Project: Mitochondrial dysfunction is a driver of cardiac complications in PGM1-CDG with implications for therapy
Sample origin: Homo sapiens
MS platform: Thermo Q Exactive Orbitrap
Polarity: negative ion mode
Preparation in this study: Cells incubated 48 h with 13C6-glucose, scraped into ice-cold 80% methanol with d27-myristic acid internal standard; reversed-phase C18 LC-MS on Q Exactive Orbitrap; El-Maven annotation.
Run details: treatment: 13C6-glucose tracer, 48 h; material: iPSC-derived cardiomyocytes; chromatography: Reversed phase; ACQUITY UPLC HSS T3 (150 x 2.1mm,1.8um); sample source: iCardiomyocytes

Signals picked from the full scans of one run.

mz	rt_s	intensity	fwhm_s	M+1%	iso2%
570.486	1644	1.7e6	8	37	-
501.391	1644	6.0e5	7	-	-
513.391	1644	3.7e6	9	-	-
312.179	1644	3.6e6	10	16	-
299.233	1644	3.4e6	13	16	-
499.375	1644	7.4e5	9	33	-
396.323	1644	7.0e5	16	-	-
461.359	1644	5.4e5	6	-	-
126.129	1645	3.0e6	10	7	-
329.208	1645	9.3e5	13	-	-
389.301	1645	6.2e5	10	-	-
494.396	1646	4.8e5	13	-	-
509.360	1646	2.6e6	14	-	-
514.395	1646	1.0e6	9	-	-
314.197	1647	1.4e6	16	-	-
362.280	1648	1.4e6	12	24	-
226.181	1648	8.2e5	37	-	-
290.176	1648	1.5e6	10	19	-
511.376	1648	5.3e5	14	-	-
444.308	1648	5.1e5	17	-	-
328.249	1651	1.8e6	18	-	-
420.323	1651	4.8e5	16	-	-
250.181	1651	1.2e6	17	-	-
314.233	1653	2.0e6	15	-	-
254.212	1653	1.8e6	13	-	-
206.155	1654	1.0e7	13	14	-
193.123	1654	3.3e6	14	14	-
337.285	1654	3.1e6	14	23	-
410.254	1654	7.2e5	63	-	-
348.217	1655	1.3e6	12	24	-
313.249	1655	1.1e6	13	-	-
297.218	1655	3.3e6	21	-	-
381.275	1656	8.6e6	10	23	-
268.228	1656	7.7e5	23	-	-
344.262	1656	6.9e5	16	-	-
292.191	1657	2.0e6	10	17	-
298.221	1657	5.9e5	20	-	-
362.244	1657	5.2e5	13	-	-
341.243	1658	1.4e7	12	19	2
281.223	1658	8.0e6	12	16	-
508.376	1658	1.1e6	8	35	-
315.228	1658	9.7e5	14	-	-
277.180	1658	2.2e6	9	18	14
317.199	1658	1.2e6	8	-	-
287.222	1658	9.5e5	15	-	-
293.187	1658	6.6e5	14	-	-
327.228	1659	1.0e6	14	-	-
321.254	1660	1.3e6	10	23	-
294.207	1661	1.7e6	14	19	-
408.309	1661	1.1e6	14	-	-
357.311	1661	6.1e5	14	-	-
366.228	1661	5.9e5	127	-	-
394.260	1661	2.8e6	14	25	-
316.249	1661	1.8e6	13	-	-
437.338	1661	1.5e6	15	29	-
421.270	1661	5.7e5	18	-	-
75.009	1662	2.4e6	2	-	-
242.212	1662	2.1e6	2	-	-
117.019	1662	1.2e6	2	-	-
256.192	1662	5.9e5	12	-	-
283.191	1663	6.6e5	12	-	-
271.191	1663	5.1e5	12	-	-
282.198	1663	5.8e5	6	-	-
238.258	1664	6.4e5	28	-	-
564.439	1665	8.4e5	7	33	-
73.030	1665	2.7e6	185	-	-
364.209	1665	2.4e6	9	19	-
565.423	1665	2.0e6	6	33	-
279.207	1665	1.0e6	20	-	-
579.511	1665	6.0e5	9	-	-
277.144	1666	1.7e6	31	-	-
192.139	1666	7.2e6	14	14	-
338.233	1666	5.8e6	13	19	-
268.155	1666	5.4e5	19	-	-
279.244	1667	1.5e6	13	19	-
358.259	1667	2.7e6	13	21	-
172.134	1667	2.2e6	13	-	-
337.249	1667	2.2e6	14	21	-
409.343	1668	1.0e7	13	26	3
272.223	1668	3.6e6	13	18	-
256.228	1668	1.3e6	16	-	-
395.364	1668	5.1e5	20	-	-
332.186	1669	1.3e6	16	-	-
250.145	1670	9.8e5	16	-	-
239.165	1670	5.6e5	11	-	-
373.270	1670	7.4e5	31	-	-
295.238	1671	1.0e6	21	19	-
307.202	1671	5.9e5	13	-	-
313.213	1671	9.7e5	16	-	-
294.218	1671	6.2e5	12	-	-
288.218	1673	7.2e5	13	-	-
397.270	1674	8.4e5	66	-	-
396.275	1674	1.5e6	25	-	-
335.270	1674	9.0e5	41	-	-
427.318	1676	8.1e5	22	-	-
445.200	1676	9.9e5	9	-	-
366.264	1676	5.7e5	13	-	-
395.291	1677	3.0e6	20	25	-
437.302	1677	1.2e6	26	-	-
484.412	1677	7.4e5	13	-	-
294.243	1677	7.4e5	11	-	-
498.355	1678	9.2e5	11	27	-
439.281	1678	4.8e5	22	-	-
308.222	1680	2.5e6	13	23	-
190.258	1681	1.3e6	10	-	-
383.327	1681	9.1e5	12	24	-
382.259	1681	8.1e5	29	-	-
343.259	1682	5.1e6	12	19	-
360.238	1682	7.8e5	16	-	-
103.040	1682	6.6e6	14	5	-
323.233	1682	3.5e6	11	19	9
283.239	1682	2.9e6	12	16	-
428.313	1682	9.5e5	16	25	-
130.944	1683	1.6e7	15	-	-
383.254	1683	2.3e6	12	22	-
320.222	1683	1.4e6	33	-	-
413.302	1684	2.7e6	19	-	-
357.238	1684	1.5e6	13	20	-
302.233	1684	5.4e5	10	-	-
359.254	1684	2.3e6	16	19	-
259.181	1684	1.1e6	10	-	-
412.318	1684	5.0e5	12	-	-
263.212	1685	6.3e6	10	15	-
355.259	1685	2.6e6	27	20	-
194.155	1685	5.1e5	21	-	-
353.280	1686	1.9e6	18	-	-
366.275	1686	5.0e5	11	-	-
338.233	1686	7.3e6	10	22	-
249.149	1687	1.8e6	10	15	-
262.181	1687	1.0e6	26	-	-
207.150	1687	6.7e5	16	-	-
281.223	1688	1.3e7	10	18	-
341.244	1688	1.3e7	10	19	-
142.124	1688	1.2e7	3	-	-
171.139	1688	5.2e6	14	11	-
327.228	1688	6.7e5	13	-	-
414.305	1688	6.3e5	20	-	-
130.944	1688	1.7e7	17	-	-
284.214	1688	1.2e6	3	-	-
311.270	1688	1.0e6	17	20	-
479.313	1688	1.0e6	20	32	-
317.200	1688	9.5e5	9	-	-
252.197	1689	5.6e6	13	16	-
330.228	1689	3.4e6	15	17	-
244.192	1689	4.9e5	10	-	-
583.433	1690	8.0e5	6	-	-
248.165	1690	1.6e7	11	16	-
183.139	1690	2.0e6	13	12	-
370.223	1690	1.9e6	12	24	-
111.082	1690	9.2e5	14	-	-
126.092	1690	7.6e5	13	-	-
383.291	1690	6.4e5	27	-	-
442.317	1690	5.1e5	10	-	-
139.076	1691	9.1e6	12	8	-
318.183	1691	7.6e6	11	15	29
328.212	1691	7.3e6	15	17	4
299.233	1691	6.0e6	13	18	-
509.360	1691	5.6e6	12	27	-
565.423	1691	2.6e6	6	33	-
370.259	1691	1.2e6	18	-	-
386.254	1691	8.7e5	15	-	-
398.254	1691	7.1e5	18	-	-
567.439	1691	7.1e5	11	-	-
283.204	1691	6.3e5	11	-	-
531.381	1691	5.9e5	6	-	-
495.344	1691	4.8e5	17	-	-
384.238	1692	9.8e5	14	-	-
325.213	1692	4.9e5	12	-	-
328.248	1693	8.4e6	13	19	-
268.228	1693	1.7e6	16	17	-
692.521	1694	8.9e5	8	40	-
409.307	1695	1.0e7	10	25	3
417.275	1695	5.1e5	27	-	-
405.260	1695	4.8e5	16	-	-
325.249	1695	7.0e6	11	20	-
324.217	1695	3.4e6	11	19	-
265.228	1695	2.4e6	13	18	-
309.254	1695	7.9e5	13	-	-
439.318	1695	6.2e5	17	-	-
320.199	1696	1.5e6	17	20	34
252.160	1696	2.2e6	12	14	-
368.244	1696	1.3e6	71	24	-
427.281	1697	2.5e6	15	25	-
511.376	1697	1.1e6	16	-	-
328.223	1697	1.4e6	15	18	-
409.270	1697	9.0e5	33	-	-
344.234	1697	8.0e5	4	-	-
347.233	1698	6.5e5	12	-	-
429.333	1698	5.6e5	12	-	-
337.285	1700	4.3e6	10	19	-
310.238	1700	3.0e6	10	19	-
220.134	1700	1.6e6	12	14	-
264.197	1701	6.1e6	14	19	-
294.207	1701	1.3e6	14	-	-
130.944	1701	1.5e7	5	-	-
309.207	1701	1.9e6	10	16	-
358.259	1702	4.9e6	14	18	-
313.078	1702	8.6e5	9	-	-
361.270	1702	7.8e5	12	-	-
287.234	1702	4.9e5	14	-	-
285.207	1703	2.6e6	9	16	-
463.318	1703	1.6e6	13	32	-
419.105	1704	7.2e5	39	-	-
371.327	1704	4.4e6	13	21	-
332.222	1705	1.3e6	12	23	-
392.364	1705	7.3e5	12	29	-
452.386	1706	7.4e5	9	-	-
270.207	1707	1.6e6	13	-	-
407.291	1708	1.6e6	15	23	-
169.017	1708	1.1e6	349	-	-
130.944	1708	1.5e7	5	-	-
314.233	1708	4.3e6	9	18	-
254.212	1708	8.5e5	13	-	-
351.264	1709	1.6e7	12	22	2
425.302	1709	4.2e6	12	22	-
128.108	1709	2.3e6	14	-	-
222.150	1709	1.3e6	13	-	-
387.241	1709	4.8e5	13	-	-
429.325	1710	7.4e5	13	-	-
349.285	1710	6.2e5	22	-	-
453.370	1711	9.6e6	14	28	4
393.348	1711	5.5e6	16	26	-
269.212	1711	1.5e6	10	21	17
355.296	1711	5.7e5	16	-	-
435.323	1712	5.0e5	17	-	-
467.313	1712	5.0e5	25	-	-
75.009	1713	3.7e6	2	-	-
89.024	1713	3.2e6	4	-	-
257.212	1713	6.0e5	10	-	-
266.212	1714	1.6e7	15	17	-
302.189	1714	2.1e6	14	23	30
393.275	1714	2.1e6	13	23	-
533.433	1714	8.8e5	12	30	-
423.286	1715	1.6e6	12	-	-
185.155	1716	2.2e6	14	13	-
363.264	1716	1.4e6	12	-	-
362.196	1716	8.9e5	10	-	-
346.201	1717	3.4e6	13	22	-
451.318	1717	1.1e6	24	-	-
288.218	1717	4.9e5	12	-	-
233.154	1718	2.8e6	13	17	-
411.286	1718	2.5e6	58	25	-
378.264	1718	4.8e5	18	-	-
370.259	1718	1.7e6	13	21	-
477.297	1718	5.0e5	16	-	-
130.944	1719	1.5e7	16	-	-
369.275	1719	4.3e6	14	20	-
309.254	1719	9.3e5	13	24	-
417.312	1719	4.9e5	14	-	-
477.334	1720	1.8e6	13	28	-
322.238	1720	8.3e5	23	24	-
464.302	1720	1.4e6	10	24	-
350.233	1720	1.3e6	16	21	-
342.228	1721	1.1e7	13	19	-
302.233	1721	9.7e5	13	-	-
493.365	1721	9.2e5	17	28	-
401.302	1722	1.2e6	12	26	-
326.244	1722	4.7e5	7	-	-
234.186	1723	2.1e6	12	17	-
423.322	1723	1.1e6	39	-	-
295.238	1724	9.3e5	13	-	-
398.291	1725	1.4e6	26	20	-
371.254	1725	1.3e6	21	-	-
457.328	1725	5.6e5	13	-	-
384.275	1726	1.2e6	21	23	-
299.233	1726	2.2e6	14	17	-
354.264	1727	1.9e6	25	-	-
415.317	1727	1.7e6	28	25	-
279.196	1728	6.7e5	9	-	-
352.248	1728	2.5e6	16	25	-
262.181	1728	1.1e6	12	-	-
379.260	1729	6.4e5	33	-	-
269.212	1730	7.6e5	17	-	-
346.259	1730	1.5e6	13	21	-
399.286	1731	4.0e6	12	22	-
444.308	1731	2.0e6	16	22	-
419.291	1731	1.2e6	48	26	-
480.345	1731	6.8e5	13	30	-
247.170	1731	5.1e5	13	-	-
384.286	1732	8.9e5	17	20	-
206.286	1733	7.1e5	10	-	-
297.152	1733	1.2e7	11	16	5
336.301	1733	5.1e5	15	-	-
357.275	1734	2.7e6	12	19	-
296.222	1734	1.2e6	13	21	-
254.249	1734	6.4e5	7	-	-
311.222	1734	2.0e6	10	18	-
298.238	1734	4.9e5	14	-	-
401.338	1736	1.4e6	17	25	-
197.155	1737	1.5e6	23	15	-
339.264	1737	7.5e5	16	-	-
340.248	1738	9.4e5	28	23	-
130.944	1739	1.5e7	10	-	-
206.155	1739	7.9e5	23	-	-
400.306	1739	5.9e5	14	-	-
392.244	1740	6.6e5	12	-	-
343.296	1741	7.5e5	13	-	-
466.365	1741	7.0e5	10	25	-
130.944	1742	1.4e7	3	-	-
318.207	1742	5.4e5	20	-	-
437.338	1743	2.7e6	12	28	-
339.301	1744	8.8e5	18	21	-
263.165	1744	6.7e5	11	-	-
359.254	1745	1.6e6	14	21	-
309.174	1745	3.6e6	9	16	-
221.155	1746	7.5e5	10	-	-
362.269	1746	6.6e5	21	-	-
475.318	1746	5.7e5	18	-	-
393.348	1746	3.1e6	20	25	-
295.227	1746	2.1e6	12	19	-
75.009	1746	1.9e6	2	-	-
441.297	1746	1.5e6	14	30	-
493.329	1746	6.3e5	16	-	-
186.150	1746	5.8e5	6	-	-
465.334	1748	2.6e6	12	29	-
433.307	1748	2.2e6	10	24	10
401.257	1749	1.3e6	15	19	27
434.302	1749	8.4e5	12	25	-
453.297	1749	7.8e5	16	32	-
592.434	1749	5.0e5	13	-	-
425.302	1750	1.4e7	12	23	3
477.334	1750	1.3e6	23	-	-
271.228	1751	4.0e6	13	17	-
323.233	1751	1.4e6	11	20	-
367.296	1751	5.9e5	24	-	-
373.270	1751	5.1e5	40	-	-
336.254	1752	1.5e6	39	21	-
338.269	1752	8.3e5	23	-	-
307.275	1753	4.8e5	10	-	-
399.286	1753	2.2e6	15	24	-
330.228	1754	1.2e6	17	16	-
479.386	1754	6.7e5	28	-	-
268.228	1754	6.2e6	11	18	-
185.155	1754	1.9e6	12	12	-
409.343	1754	9.8e5	12	29	-
130.944	1756	1.5e7	5	-	-
312.171	1756	4.0e6	4	-	-
258.207	1756	5.1e5	13	-	-
353.199	1757	2.1e6	9	15	-
252.160	1757	2.2e6	12	14	-
424.343	1757	8.8e5	19	-	-
427.281	1758	4.5e6	13	23	-
385.306	1758	3.4e6	12	20	-
447.323	1758	2.0e6	12	28	-
325.285	1758	1.5e6	13	24	-
403.237	1759	4.8e5	8	-	-
423.286	1759	9.3e5	16	32	-
491.349	1759	5.3e5	99	-	-
380.328	1760	1.1e6	13	-	-
320.306	1761	2.1e6	13	-	-
415.317	1761	1.4e6	15	25	-
309.254	1761	6.1e5	12	-	-
130.944	1761	1.7e7	16	-	-
365.280	1761	6.5e6	14	21	-
412.270	1761	2.4e6	12	24	-
347.269	1761	1.0e6	12	22	-
393.312	1761	5.4e5	18	-	-
293.187	1762	5.8e5	12	-	-
368.243	1763	8.5e5	13	-	-
371.291	1764	1.2e7	10	23	-
284.223	1764	2.9e6	20	17	-
397.226	1764	1.0e6	9	-	-
180.176	1764	5.4e5	9	-	-
386.290	1765	4.1e6	10	22	-
334.238	1765	2.7e6	11	20	-
464.302	1765	8.1e5	13	-	-
414.333	1765	6.6e5	14	-	-
363.264	1765	7.7e5	18	-	-
441.333	1765	7.2e5	14	-	-
354.312	1765	5.4e5	12	-	-
429.297	1766	1.0e6	16	28	-
385.343	1766	5.5e5	16	-	-
369.275	1767	4.4e6	13	22	-
184.134	1767	5.3e5	14	-	-
313.238	1769	8.0e5	11	-	-
223.170	1769	7.9e5	11	-	-
578.491	1769	6.1e5	39	42	-
402.276	1769	4.9e5	11	-	-
357.275	1769	5.6e6	12	21	-
332.244	1769	6.7e5	10	-	-
361.270	1769	5.2e5	16	-	-
156.139	1769	5.0e5	11	-	-
382.259	1770	8.0e5	11	-	-
297.254	1771	5.3e5	12	-	-
222.315	1771	3.9e6	2	-	-
353.280	1771	2.6e6	13	19	-
337.285	1772	1.8e6	14	21	-
397.307	1772	1.3e6	16	-	-
536.407	1773	8.2e5	27	-	-
130.944	1774	1.3e7	3	-	-
221.308	1774	5.1e6	3	-	-
341.127	1774	2.3e6	13	11	10
366.264	1774	1.5e6	14	20	-
451.354	1774	1.0e6	12	26	-
542.454	1774	5.6e5	46	-	-
377.317	1774	5.3e5	12	-	-
281.106	1774	5.3e5	13	-	-
449.302	1775	2.0e6	13	26	-
222.315	1775	1.7e7	5	12	-
250.145	1775	2.1e6	11	17	-
